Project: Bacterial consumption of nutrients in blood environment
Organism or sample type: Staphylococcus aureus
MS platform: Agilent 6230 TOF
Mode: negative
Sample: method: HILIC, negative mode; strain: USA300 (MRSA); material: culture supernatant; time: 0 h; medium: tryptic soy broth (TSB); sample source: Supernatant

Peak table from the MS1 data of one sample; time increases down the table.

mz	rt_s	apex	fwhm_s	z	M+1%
626.171	88	1.8e4	11	1	46
515.124	88	1.6e4	7	-	-
441.200	88	1.0e4	9	-	-
204.049	89	5.6e4	18	-	-
365.050	89	4.3e4	7	-	-
188.018	89	4.2e4	6	-	-
218.063	89	3.3e4	10	-	-
383.116	89	2.1e4	12	-	-
281.040	89	1.9e4	11	-	-
281.088	89	1.6e4	12	-	-
190.065	89	1.5e4	5	-	-
231.058	89	1.0e4	5	-	-
153.030	90	4.7e4	5	-	-
234.054	90	3.7e4	16	-	-
218.097	90	3.2e4	5	-	-
256.076	90	3.1e4	12	-	-
130.044	90	2.9e4	5	-	-
176.053	90	2.4e4	9	-	-
331.011	90	2.3e4	4	-	-
303.082	90	2.2e4	12	-	-
668.240	90	2.1e4	4	-	-
325.181	90	2.1e4	7	-	-
170.044	90	1.8e4	4	-	-
403.074	90	1.5e4	8	-	-
448.024	90	1.4e4	4	-	-
180.007	90	9.8e3	9	-	-
412.108	91	5.1e4	6	-	-
479.160	91	5.0e4	4	-	-
329.015	91	4.3e4	5	-	-
138.982	91	3.6e4	6	-	-
299.080	91	3.6e4	7	-	-
408.137	91	3.2e4	6	-	-
273.990	91	3.1e4	5	-	-
653.219	91	3.1e4	7	-	-
544.177	91	2.9e4	3	-	-
294.994	91	2.8e4	10	-	-
505.173	91	2.7e4	8	-	-
481.155	91	2.4e4	6	-	-
480.157	91	2.2e4	7	-	-
442.115	91	2.1e4	5	-	-
